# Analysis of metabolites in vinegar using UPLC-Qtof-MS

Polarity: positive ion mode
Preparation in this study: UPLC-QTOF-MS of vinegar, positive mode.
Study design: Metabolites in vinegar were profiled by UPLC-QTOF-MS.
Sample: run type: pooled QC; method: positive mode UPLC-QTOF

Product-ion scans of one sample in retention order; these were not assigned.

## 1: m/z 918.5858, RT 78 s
# m/z, Abund
184.075, 0.08
804.585, 0.05
820.558, 0.21
846.501, 0.11
846.547, 1.00
846.586, 0.05
900.621, 0.11
918.590, 0.79

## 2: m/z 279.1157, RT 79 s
# m/z, Abund
57.069, 0.06
149.023, 1.00
201.047, 0.19

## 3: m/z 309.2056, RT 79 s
# m/z, Abund
121.027, 0.05
123.079, 0.05
149.023, 1.00
179.112, 0.06
201.047, 0.36
219.104, 0.08
249.257, 0.05
279.096, 0.28

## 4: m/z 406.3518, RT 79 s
# m/z, Abund
89.059, 0.03
133.087, 0.02
211.152, 0.02
256.264, 0.08
300.288, 0.30
335.240, 0.05
344.320, 0.10
353.250, 0.09
371.261, 0.11
406.356, 1.00

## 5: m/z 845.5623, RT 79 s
# m/z, Abund
184.073, 0.32
732.529, 0.31
732.568, 0.36
732.587, 0.42
786.469, 0.15
786.480, 0.09
790.583, 0.03
845.552, 1.00

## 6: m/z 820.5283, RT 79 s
# m/z, Abund
184.071, 0.38
549.499, 0.04
575.502, 0.05
761.452, 0.11
814.562, 0.29
814.633, 1.00
820.531, 0.89

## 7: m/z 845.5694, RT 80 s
# m/z, Abund
184.077, 0.08
521.456, 0.09
761.469, 0.06
772.586, 0.06
786.562, 0.06
790.551, 0.06
820.520, 0.25
820.556, 0.33
820.616, 0.65
845.567, 1.00

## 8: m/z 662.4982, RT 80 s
# m/z, Abund
136.060, 0.05
136.070, 0.03
184.072, 0.12
650.425, 0.11
662.506, 1.00

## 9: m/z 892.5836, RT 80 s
# m/z, Abund
184.072, 0.14
603.537, 0.09
744.581, 1.00
892.572, 0.14

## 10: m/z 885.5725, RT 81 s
# m/z, Abund
184.067, 0.09
184.084, 0.06
817.569, 0.12
817.584, 0.10
817.620, 0.19
830.571, 0.08
830.621, 0.06
867.539, 0.08
867.584, 0.21
885.565, 1.00

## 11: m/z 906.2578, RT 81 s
# m/z, Abund
184.074, 0.29
221.094, 0.12
355.070, 0.24
355.088, 0.21
429.086, 0.38
429.108, 0.10
605.552, 0.21
885.578, 0.56
889.601, 0.09
906.255, 1.00

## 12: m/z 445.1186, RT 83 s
# m/z, Abund
71.049, 0.38
73.046, 0.15
105.069, 0.37
152.074, 0.11
241.165, 0.70
341.003, 0.83
341.031, 1.00

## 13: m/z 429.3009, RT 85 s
# m/z, Abund
155.079, 0.10
165.090, 0.15
213.166, 0.11
341.020, 0.13
353.249, 0.41
375.306, 0.11
393.276, 0.18
411.297, 1.00
411.339, 0.14
429.297, 0.10

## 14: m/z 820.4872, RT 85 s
# m/z, Abund
184.073, 1.00
547.489, 0.06
549.486, 0.13
637.431, 0.08
637.465, 0.07
662.466, 0.05
675.515, 0.05
761.455, 0.73

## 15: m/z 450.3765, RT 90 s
# m/z, Abund
300.294, 0.11
338.282, 0.01
344.315, 0.18
351.266, 0.03
353.281, 0.01
379.266, 0.02
388.338, 0.02
388.358, 0.01
397.264, 0.01
450.381, 1.00

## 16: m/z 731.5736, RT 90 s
# m/z, Abund
184.072, 1.00
185.076, 0.17
590.543, 0.04
590.578, 0.05

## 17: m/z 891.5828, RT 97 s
# m/z, Abund
184.073, 0.04
647.483, 0.07
674.437, 0.07
687.486, 0.07
772.512, 0.05
773.514, 0.06
832.585, 1.00
891.594, 0.24

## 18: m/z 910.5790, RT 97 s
# m/z, Abund
184.072, 0.23
674.426, 0.43
674.472, 0.37
714.473, 0.26
855.579, 0.42
855.619, 0.28
866.593, 0.70
866.637, 0.56
892.581, 0.36
893.536, 1.00

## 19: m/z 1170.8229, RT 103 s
# m/z, Abund
525.295, 0.11
778.538, 0.04
778.555, 0.05
779.573, 0.06
780.563, 1.00
781.544, 0.05
802.548, 0.09
804.575, 0.10
805.565, 0.06
1170.838, 0.13

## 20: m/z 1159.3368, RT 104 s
# m/z, Abund
755.566, 0.05
758.593, 0.05
779.565, 0.05
780.558, 1.00
781.548, 0.14
781.579, 0.29
782.565, 0.13

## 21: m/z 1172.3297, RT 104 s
# m/z, Abund
780.558, 1.00
780.587, 0.16
781.552, 0.21
781.570, 0.42
782.574, 0.56
804.556, 0.35
804.583, 0.15
805.583, 0.13
806.589, 0.25
807.581, 0.11

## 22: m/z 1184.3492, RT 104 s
# m/z, Abund
780.557, 0.94
781.549, 0.49
782.561, 0.43
794.547, 0.13
804.565, 1.00
805.581, 0.22
806.551, 0.18
806.584, 0.16
807.573, 0.42
808.600, 0.18

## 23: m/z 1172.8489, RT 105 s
# m/z, Abund
780.558, 0.98
781.560, 0.73
782.573, 1.00
783.575, 0.15
804.555, 0.23
805.556, 0.16
806.575, 0.30
807.576, 0.13
808.576, 0.17
1172.833, 0.10

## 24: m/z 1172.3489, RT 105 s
# m/z, Abund
778.531, 0.13
780.560, 0.88
781.557, 0.89
782.571, 1.00
802.544, 0.42
802.597, 0.12
802.622, 0.13
804.558, 0.33
805.556, 0.28
806.580, 0.40

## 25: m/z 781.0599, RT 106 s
# m/z, Abund
184.073, 1.00
185.076, 0.08
597.490, 0.13
598.489, 0.10
721.482, 0.27
722.488, 0.55

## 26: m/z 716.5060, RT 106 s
# m/z, Abund
184.073, 0.22
575.507, 1.00

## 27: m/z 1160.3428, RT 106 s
# m/z, Abund
575.503, 0.33
716.564, 0.09
758.574, 0.11
780.563, 1.00
781.557, 0.51
781.629, 0.05
782.566, 0.27
782.589, 0.08
783.565, 0.12
804.553, 0.06

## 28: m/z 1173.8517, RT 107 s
# m/z, Abund
780.559, 0.64
780.592, 0.32
781.553, 1.00
782.545, 0.24
782.571, 0.37
783.575, 0.43
806.584, 0.20
808.546, 0.15
808.585, 0.39
1160.343, 0.15

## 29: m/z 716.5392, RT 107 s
# m/z, Abund
184.073, 0.21
575.507, 1.00

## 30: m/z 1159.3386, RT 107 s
# m/z, Abund
575.506, 0.56
716.558, 0.28
758.579, 0.05
778.561, 0.06
780.561, 1.00
781.560, 0.27
782.567, 0.05
804.552, 0.04

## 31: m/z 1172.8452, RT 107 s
# m/z, Abund
778.535, 0.11
780.560, 1.00
781.567, 0.56
782.566, 0.77
782.608, 0.11
804.558, 0.17
805.554, 0.12
806.563, 0.11
807.564, 0.10
808.576, 0.12

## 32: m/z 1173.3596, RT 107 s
# m/z, Abund
780.561, 1.00
781.560, 0.45
782.571, 0.64
783.568, 0.38
783.593, 0.15
804.582, 0.09
805.566, 0.10
806.571, 0.24
807.575, 0.18
808.588, 0.27

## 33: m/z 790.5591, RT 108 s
# m/z, Abund
184.072, 1.00
185.075, 0.13
186.075, 0.07
731.504, 0.12
738.537, 0.05
756.559, 0.53
756.613, 0.06
758.586, 0.07
772.557, 0.38
790.555, 0.73

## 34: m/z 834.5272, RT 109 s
# m/z, Abund
184.073, 0.37
262.052, 0.06
565.376, 0.07
678.478, 0.07
689.505, 0.12
762.600, 1.00
816.596, 0.05

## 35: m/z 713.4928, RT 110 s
# m/z, Abund
89.057, 0.06
133.085, 0.21
175.095, 0.09
177.112, 0.09
184.072, 0.46
221.144, 0.10
265.166, 0.19
704.513, 1.00
704.547, 0.55

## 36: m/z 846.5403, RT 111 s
# m/z, Abund
184.072, 1.00
575.507, 0.24
660.429, 0.20
701.482, 0.39
787.499, 0.52
800.546, 0.30
819.464, 0.25
819.489, 0.45
828.551, 0.84
829.585, 0.57

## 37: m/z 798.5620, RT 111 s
# m/z, Abund
184.073, 0.19
739.461, 0.05
770.550, 0.05
770.584, 0.19
780.560, 0.36
798.570, 1.00

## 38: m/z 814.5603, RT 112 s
# m/z, Abund
184.074, 0.23
780.562, 0.04
788.617, 1.00
796.556, 0.09
814.569, 0.65

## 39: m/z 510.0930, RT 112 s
# m/z, Abund
103.058, 0.05
183.032, 0.04
313.057, 0.06
317.041, 0.16
331.070, 0.04
334.062, 1.00
356.053, 0.04
510.095, 0.17

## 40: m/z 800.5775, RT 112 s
# m/z, Abund
184.073, 0.36
503.302, 0.06
782.572, 1.00

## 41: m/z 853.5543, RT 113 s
# m/z, Abund
184.073, 0.09
782.574, 0.08
798.573, 0.05
816.580, 1.00
821.467, 0.10
835.609, 0.05

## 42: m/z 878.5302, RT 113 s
# m/z, Abund
184.075, 0.05
577.506, 0.04
579.547, 0.06
605.549, 0.05
689.426, 0.06
758.577, 0.07
780.556, 1.00
853.566, 0.08
860.543, 0.08
861.571, 0.10

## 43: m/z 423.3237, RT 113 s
# m/z, Abund
119.086, 0.19
135.113, 0.21
145.095, 0.32
191.183, 0.24
209.133, 0.32
215.179, 0.19
233.159, 0.40
239.145, 0.20
247.169, 0.76
423.325, 1.00

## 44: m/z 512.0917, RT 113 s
# m/z, Abund
209.039, 0.09
333.062, 0.13
334.052, 0.08
334.067, 0.19
336.059, 1.00
441.327, 0.04
512.093, 0.08

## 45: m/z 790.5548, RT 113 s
# m/z, Abund
184.074, 0.54
185.075, 0.04
547.333, 0.03
690.491, 0.03
702.463, 0.05
754.534, 0.03
755.549, 0.03
756.560, 0.41
772.553, 0.35
790.560, 1.00

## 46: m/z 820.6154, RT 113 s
# m/z, Abund
184.073, 0.45
756.561, 0.39
761.459, 0.59
772.545, 0.27
772.568, 0.29
790.551, 0.97
790.587, 0.29
790.620, 0.60
802.563, 0.14
820.616, 1.00

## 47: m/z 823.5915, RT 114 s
# m/z, Abund
184.073, 0.35
185.076, 0.07
607.378, 0.20
640.428, 0.10
663.454, 0.13
764.457, 0.11
764.493, 0.18
805.548, 0.52
805.574, 1.00

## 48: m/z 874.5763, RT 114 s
# m/z, Abund
184.072, 0.05
832.576, 1.00

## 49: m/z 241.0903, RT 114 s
# m/z, Abund
67.017, 0.11
97.026, 0.11
110.034, 1.00
125.107, 0.04
136.049, 0.06
151.080, 0.10
152.059, 0.04
184.043, 0.05
196.966, 0.12
208.033, 0.05

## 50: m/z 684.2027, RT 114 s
# m/z, Abund
221.085, 0.13
281.050, 0.24
295.104, 0.07
341.022, 0.20
355.071, 0.29
415.037, 0.15
429.093, 1.00
489.053, 0.06
503.106, 0.06
684.202, 0.27

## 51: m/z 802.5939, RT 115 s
# m/z, Abund
184.074, 0.24
756.571, 0.06
772.567, 0.06
784.592, 1.00
790.570, 0.17
790.629, 0.08
802.600, 0.69

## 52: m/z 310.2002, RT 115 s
# m/z, Abund
98.099, 0.08
101.061, 0.07
136.061, 0.17
141.070, 1.00
142.074, 0.33
143.072, 0.06
155.066, 0.12
180.066, 0.09
292.198, 0.14
310.201, 0.17

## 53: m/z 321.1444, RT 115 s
# m/z, Abund
112.050, 0.27
144.061, 0.34
144.084, 0.39
155.064, 0.16
157.074, 0.11
158.076, 0.11
172.040, 0.15
183.087, 0.11
201.102, 0.24
303.138, 1.00

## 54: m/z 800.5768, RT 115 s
# m/z, Abund
184.074, 0.35
704.516, 0.08
782.572, 1.00

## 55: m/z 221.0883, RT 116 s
# m/z, Abund
73.048, 0.13
107.050, 0.23
130.065, 0.60
132.041, 0.61
157.076, 0.44
158.060, 1.00
162.057, 0.11
175.083, 0.23
175.098, 0.19
186.075, 0.42

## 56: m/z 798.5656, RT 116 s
# m/z, Abund
184.074, 0.31
780.562, 1.00
788.551, 0.17
788.603, 0.99
798.575, 0.88

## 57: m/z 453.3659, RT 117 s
# m/z, Abund
210.184, 0.08
309.257, 0.14
337.252, 0.40
355.264, 1.00
373.284, 0.16

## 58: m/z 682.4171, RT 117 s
# m/z, Abund
133.083, 0.06
177.112, 0.05
334.071, 0.14
336.061, 1.00
512.091, 0.21
682.407, 0.43

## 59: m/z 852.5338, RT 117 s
# m/z, Abund
184.076, 0.17
726.467, 0.07
826.543, 0.11
834.552, 0.13
834.570, 0.29
844.518, 0.24
844.570, 0.31
844.601, 0.28
844.651, 0.11
852.536, 1.00

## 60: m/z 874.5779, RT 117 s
# m/z, Abund
184.070, 0.29
184.083, 0.21
730.470, 0.28
778.495, 0.44
852.524, 1.00
852.623, 0.92
856.537, 0.31
